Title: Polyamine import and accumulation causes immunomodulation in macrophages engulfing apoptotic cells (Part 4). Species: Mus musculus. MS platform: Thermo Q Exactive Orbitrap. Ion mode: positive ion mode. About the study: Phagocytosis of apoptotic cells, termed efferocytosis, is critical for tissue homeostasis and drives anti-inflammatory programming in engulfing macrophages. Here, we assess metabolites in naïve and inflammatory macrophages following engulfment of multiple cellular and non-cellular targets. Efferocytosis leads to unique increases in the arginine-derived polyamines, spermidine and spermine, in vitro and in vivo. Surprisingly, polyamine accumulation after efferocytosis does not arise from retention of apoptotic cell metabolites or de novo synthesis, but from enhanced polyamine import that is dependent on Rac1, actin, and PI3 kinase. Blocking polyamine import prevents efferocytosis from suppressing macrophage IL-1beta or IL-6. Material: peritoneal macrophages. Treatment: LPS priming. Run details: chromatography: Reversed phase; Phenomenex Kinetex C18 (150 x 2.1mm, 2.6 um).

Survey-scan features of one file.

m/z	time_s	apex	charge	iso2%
184.985	107	3.9e6	-	-
156.990	107	3.4e6	-	-
139.988	107	2.4e6	1	33
195.993	107	2.0e6	-	-
186.981	107	1.4e6	-	-
111.020	108	1.6e7	-	-
172.133	108	1.3e7	1	-
74.097	108	1.2e7	-	-
110.020	108	1.1e7	-	-
217.191	108	6.2e6	1	-
122.547	108	2.1e6	-	-
109.101	108	1.6e6	1	-
155.106	108	1.5e6	1	-
194.115	108	1.5e6	-	-
158.986	108	1.4e6	-	-
83.061	109	1.9e8	-	-
112.018	109	6.3e6	-	-
72.082	109	2.8e6	-	-
223.988	109	2.2e6	-	-
131.533	110	6.9e6	-	-
132.531	110	2.7e6	-	-
226.011	110	1.4e6	1	39
111.522	110	1.4e6	-	-
124.087	111	2.2e6	-	-
158.190	111	1.6e6	1	-
83.061	111	1.9e8	-	-
74.097	111	1.1e7	-	-
202.143	112	1.4e6	1	-
83.061	112	2.3e8	1	-
84.058	112	1.9e6	1	-
76.040	113	6.3e6	-	-
105.043	113	1.6e6	-	-
121.065	113	3.2e6	-	-
139.075	113	1.5e6	-	-
183.078	114	4.7e6	1	-
216.195	114	1.3e6	1	-
244.190	115	4.9e6	1	-
226.179	115	2.8e6	1	-
97.076	115	1.9e6	1	-
83.061	115	2.2e8	-	-
289.248	115	1.6e6	1	-
101.071	116	3.3e6	1	-
520.339	116	3.2e6	1	-
83.061	117	2.2e8	1	-
74.097	117	6.4e6	-	-
214.180	117	2.4e6	1	-
83.061	119	1.3e8	-	-
273.253	120	1.4e6	1	1
228.195	120	4.1e6	1	-
84.064	120	3.1e6	-	-
74.097	122	1.3e6	-	-
83.061	122	2.4e7	-	-
100.063	126	2.3e6	-	-
84.064	127	1.4e6	-	-
85.040	127	2.2e6	-	-
83.061	128	2.9e7	-	-
83.061	129	4.5e7	-	-
81.045	130	4.7e6	-	-
71.061	130	1.5e6	-	-
72.069	130	1.4e6	-	-
140.082	130	1.2e7	1	-
76.040	130	2.5e6	-	-
117.066	130	1.4e6	-	-
101.071	130	1.3e6	-	-
71.061	132	1.7e6	-	-
76.040	132	1.5e6	-	-
83.061	133	5.9e7	1	-
99.056	133	2.6e6	1	-
84.064	134	2.2e6	-	-
71.061	134	1.7e6	-	-
100.063	135	1.3e7	-	-
85.040	135	7.2e6	-	-
84.064	135	2.8e6	-	-
101.071	135	1.8e6	-	-
83.061	136	8.3e7	1	-
113.071	136	9.3e6	-	-
124.087	136	8.1e6	-	-
99.056	136	4.0e6	1	-
72.069	136	3.2e6	-	-
76.040	136	2.7e6	1	-
71.061	136	2.3e6	-	-
98.072	136	1.7e6	-	-
81.045	137	7.9e6	-	-
100.063	138	8.7e6	-	-
71.061	139	1.4e6	-	-
76.040	140	2.3e6	-	-
83.061	141	7.6e7	1	-
83.061	141	7.2e7	1	-
140.082	141	1.2e7	-	-
81.045	141	1.2e7	-	-
113.071	141	8.2e6	-	-
85.040	141	7.5e6	-	-
99.056	141	4.5e6	1	-
72.069	141	2.8e6	-	-
71.061	141	2.0e6	-	-
163.097	141	1.9e6	1	-
100.063	143	8.6e6	-	-
85.040	143	4.7e6	-	-
84.064	143	2.0e6	-	-
99.056	144	4.5e6	1	-
76.040	144	1.7e6	-	-
83.061	144	5.0e7	1	-
81.045	147	1.2e7	-	-
100.063	147	1.0e7	-	-
85.040	147	5.6e6	-	-
99.056	147	3.3e6	1	-
83.061	147	5.3e7	-	-
113.071	147	6.6e6	-	-
101.071	148	2.1e6	-	-
83.061	149	5.3e7	1	-
100.063	149	9.3e6	-	-
83.061	150	1.6e7	1	-
76.040	150	2.3e6	-	-
72.069	150	2.1e6	-	-
71.061	150	1.6e6	-	-
85.040	152	4.6e6	-	-
83.061	153	4.9e7	1	-
100.063	154	1.1e7	-	-
72.069	154	2.6e6	-	-
83.061	156	5.1e7	-	-
100.063	156	1.4e7	-	-
81.045	156	1.3e7	-	-
140.082	156	1.1e7	-	-
85.040	156	7.7e6	-	-
76.040	156	2.9e6	1	-
71.061	156	2.0e6	-	-
76.040	159	1.4e6	-	-
81.045	160	1.2e7	-	-
140.082	160	8.1e6	-	-
99.056	160	3.0e6	-	-
83.061	160	4.1e7	-	-
100.063	162	7.4e6	-	-
85.040	162	4.0e6	-	-
101.071	164	1.3e6	-	-
99.056	164	3.5e6	-	-
76.040	165	1.4e6	-	-
83.061	167	5.0e7	1	-
81.045	167	1.0e7	-	-
84.064	167	2.6e6	-	-
72.069	167	2.2e6	-	-
282.278	168	5.2e6	1	2
85.040	168	3.8e6	-	-
81.045	169	1.0e7	-	-
84.064	169	1.8e6	-	-
83.061	171	6.8e7	1	-
85.040	171	8.2e6	-	-
99.056	171	4.9e6	-	-
72.069	171	2.9e6	-	-
100.063	171	1.4e7	1	-
76.040	171	2.0e6	-	-
81.045	172	7.4e6	-	-
83.061	173	6.8e7	-	-
81.045	173	1.6e7	-	-
100.063	176	1.6e7	1	-
124.087	176	1.3e7	-	-
71.061	176	2.4e6	-	-
101.071	176	2.3e6	-	-
83.061	176	5.6e7	-	-
71.061	176	2.2e6	-	-
140.082	177	1.3e7	-	-
84.064	178	3.5e6	-	-
83.061	179	6.9e7	1	-
85.040	179	7.8e6	-	-
71.061	179	2.1e6	1	1
83.061	180	6.8e7	-	-
72.069	180	3.7e6	-	-
81.045	180	1.6e7	-	-
85.040	180	9.3e6	-	-
99.056	180	6.5e6	1	-
76.040	180	3.0e6	-	-
83.061	181	5.8e7	-	-
71.061	181	2.0e6	-	-
85.040	182	9.7e6	-	-
99.056	182	6.6e6	1	-
100.063	183	1.7e7	1	-
113.071	183	1.1e7	-	-
76.040	184	3.5e6	1	-
101.071	184	2.3e6	-	-
100.063	184	1.5e7	-	-
81.045	184	1.7e7	-	-
76.040	184	3.8e6	1	-
84.064	184	2.2e6	-	-
83.061	186	7.0e7	1	-
81.045	186	1.5e7	-	-
76.040	186	3.1e6	-	-
71.061	186	2.0e6	1	-
83.061	187	7.1e7	1	-
81.045	187	1.7e7	-	-
71.061	187	2.3e6	-	-
100.063	187	1.5e7	-	-
85.040	187	7.2e6	-	-
99.056	188	6.3e6	-	-
72.069	189	2.7e6	-	-
83.061	190	6.0e7	-	-
71.061	190	2.0e6	-	-
105.043	190	1.5e6	-	-
72.069	190	3.1e6	-	-
85.040	190	6.6e6	-	-
81.045	191	1.6e7	-	-
76.040	191	2.5e6	-	-
83.061	192	6.5e7	1	-
72.069	192	2.8e6	-	-
101.071	192	2.7e6	-	-
71.061	193	2.0e6	-	-
85.040	193	7.7e6	-	-
95.061	194	1.3e6	-	-
81.045	195	1.8e7	-	-
85.040	195	9.4e6	-	-
72.069	195	3.3e6	-	-
105.043	195	3.4e6	-	-
83.061	196	6.2e7	1	-
105.043	197	2.5e6	-	-
99.056	198	7.7e6	1	-
72.069	198	2.7e6	-	-
83.061	200	8.1e7	1	-
81.045	200	2.1e7	-	-
100.063	200	1.9e7	-	-
113.071	200	1.1e7	-	-
85.040	200	1.0e7	-	-
72.069	200	4.2e6	-	-
101.071	200	3.0e6	-	-
71.061	200	2.3e6	-	-
98.072	200	1.6e6	-	-
95.061	200	1.5e6	1	-
124.087	200	1.3e7	-	-
99.056	200	9.1e6	-	-
84.064	200	4.2e6	-	-
76.040	200	2.9e6	-	-
85.077	200	1.4e6	1	-
83.061	201	5.9e7	1	-
99.056	201	7.8e6	-	-
83.061	202	6.8e7	-	-
105.043	202	1.9e6	-	-
83.061	203	3.1e7	-	-
81.045	203	2.1e7	-	-
85.040	203	1.1e7	-	-
76.040	203	2.9e6	-	-
163.097	203	2.3e6	-	-
72.069	204	3.2e6	-	-
100.063	205	1.8e7	-	-
99.056	205	8.8e6	1	-
124.087	206	1.5e7	-	-
140.082	206	1.4e7	-	-
113.071	206	1.1e7	1	-
179.092	206	4.9e6	1	-
84.064	206	3.3e6	-	-
76.040	206	2.5e6	1	-
122.071	206	2.0e6	1	1
71.061	206	2.2e6	1	-
83.061	207	7.0e7	-	-
81.045	207	2.0e7	-	-
71.061	207	1.8e6	1	-
81.045	208	1.7e7	-	-
85.040	208	8.0e6	-	-
72.069	210	3.2e6	-	-
84.064	211	3.6e6	-	-
85.040	211	9.0e6	-	-
99.056	211	7.4e6	-	-
84.064	212	2.4e6	-	-
100.063	213	1.9e7	-	-
85.040	213	1.1e7	-	-
83.061	214	6.1e7	1	-
83.061	216	7.1e7	1	-
84.064	216	3.5e6	-	-
101.071	216	2.7e6	-	-
81.045	216	1.9e7	-	-
85.040	218	9.9e6	-	-
85.040	219	1.1e7	-	-
83.061	219	5.7e7	-	-
72.069	220	4.4e6	-	-
85.040	220	1.1e7	-	-
81.045	221	2.1e7	1	-
99.056	221	9.0e6	1	-
71.061	221	2.5e6	-	-
84.064	221	3.5e6	1	-
85.040	222	1.1e7	-	-
83.061	223	5.8e7	1	-
100.063	223	1.8e7	-	-
99.056	223	7.2e6	1	-
72.069	223	4.3e6	-	-
83.061	224	4.2e7	1	-
90.977	226	1.7e6	-	-
216.922	226	2.0e6	-	-
105.043	227	4.1e7	1	-
226.951	227	2.2e7	1	-
89.069	227	1.6e7	1	-
223.988	227	1.1e7	-	-
153.138	227	1.0e7	1	-
158.964	227	9.4e6	-	-
69.046	227	5.1e6	-	-
294.938	227	4.6e6	-	-
362.925	227	4.1e6	-	-
210.977	227	3.6e6	-	-
150.128	227	2.8e6	-	-
430.912	227	2.8e6	-	-
130.097	227	2.3e6	-	-
144.113	227	2.0e6	-	-
332.330	227	1.7e6	1	-
118.086	227	1.6e6	-	-
278.964	227	1.5e6	-	-
498.900	227	1.4e6	-	-
217.104	227	1.4e6	-	-
124.087	227	1.6e8	1	-
110.020	227	1.5e8	1	2
101.071	227	7.6e7	1	-
247.166	227	1.6e7	1	-
97.076	227	1.2e7	1	-
125.082	227	5.5e6	-	-
138.102	227	4.7e6	-	-
165.113	227	4.0e6	1	13
123.092	227	3.9e6	1	-
109.076	227	2.7e6	-	-
357.875	227	2.4e6	-	-
150.102	227	2.1e6	-	-
125.107	227	2.0e6	-	-
115.087	227	1.8e6	-	-
127.087	227	1.8e6	-	-
209.945	227	1.8e6	-	-
211.946	227	1.8e6	-	-
122.097	227	1.8e6	-	-
166.108	227	1.8e6	-	-
148.087	227	1.6e6	-	-
136.087	227	1.5e6	-	-
162.102	227	1.4e6	-	-
129.102	227	1.4e6	-	-
137.107	227	1.3e6	-	-
98.512	227	1.4e7	-	-
74.097	227	5.9e6	-	-
152.118	227	1.3e6	-	-
68.994	227	1.3e6	-	-
111.020	228	7.2e8	1	6
131.533	228	4.5e8	1	5
112.018	228	2.8e8	1	3
132.531	228	1.8e8	1	4
184.985	228	1.4e8	1	38
139.988	228	1.1e8	1	35
226.011	228	6.6e7	1	36
111.522	228	6.1e7	-	-
181.014	228	5.9e7	1	34
144.982	228	5.7e7	1	42
90.507	228	5.3e7	-	-
132.035	228	5.0e7	-	-
89.507	228	4.5e7	-	-
112.520	228	1.7e7	-	-
330.915	228	1.6e7	1	57
133.033	228	1.4e7	-	-
207.017	228	1.3e7	1	37
140.996	228	1.0e7	-	-
182.022	228	1.0e7	-	-
334.910	228	9.9e6	-	-
132.032	228	7.4e6	-	-
99.513	228	7.1e6	-	-
112.518	228	7.0e6	-	-
188.978	228	6.7e6	-	-
143.959	228	4.9e6	-	-
143.981	228	4.5e6	-	-
81.521	228	3.9e6	-	-
120.026	228	3.8e6	-	-
142.991	228	3.8e6	-	-
184.017	228	3.5e6	-	-
230.005	228	3.3e6	-	-
100.510	228	3.2e6	-	-
113.519	228	3.2e6	-	-
98.961	228	2.9e6	-	-
69.994	228	2.8e6	-	-
91.009	228	2.8e6	-	-
134.032	228	2.7e6	-	-
336.907	228	2.5e6	-	-
92.504	228	2.4e6	-	-
289.888	228	2.3e6	-	-
152.047	228	2.2e6	-	-
86.097	228	2.1e6	-	-
145.954	228	2.0e6	-	-
118.028	228	1.9e6	-	-
315.928	228	1.8e6	-	-
103.956	228	1.6e6	-	-
190.978	228	1.6e6	-	-
166.097	228	1.6e6	-	-
121.023	228	1.6e6	-	-
329.917	228	1.5e6	-	-
138.541	228	1.5e6	-	-
187.981	228	1.5e6	-	-
333.911	228	1.5e6	-	-
117.028	228	1.4e6	-	-
111.519	228	4.1e7	-	-
156.990	228	3.5e7	1	33
185.983	228	5.9e6	-	-
198.017	228	5.8e6	-	-
181.988	228	4.9e6	-	-
215.983	228	3.6e6	-	-
237.019	228	3.1e6	-	-
115.964	228	2.3e6	-	-
200.012	228	2.3e6	-	-
217.979	228	2.2e6	-	-
174.956	228	1.9e6	-	-
83.058	228	1.7e6	-	-
151.035	228	1.6e6	-	-
140.986	228	1.4e6	-	-
176.492	228	1.4e6	-	-
160.983	228	1.4e6	-	-
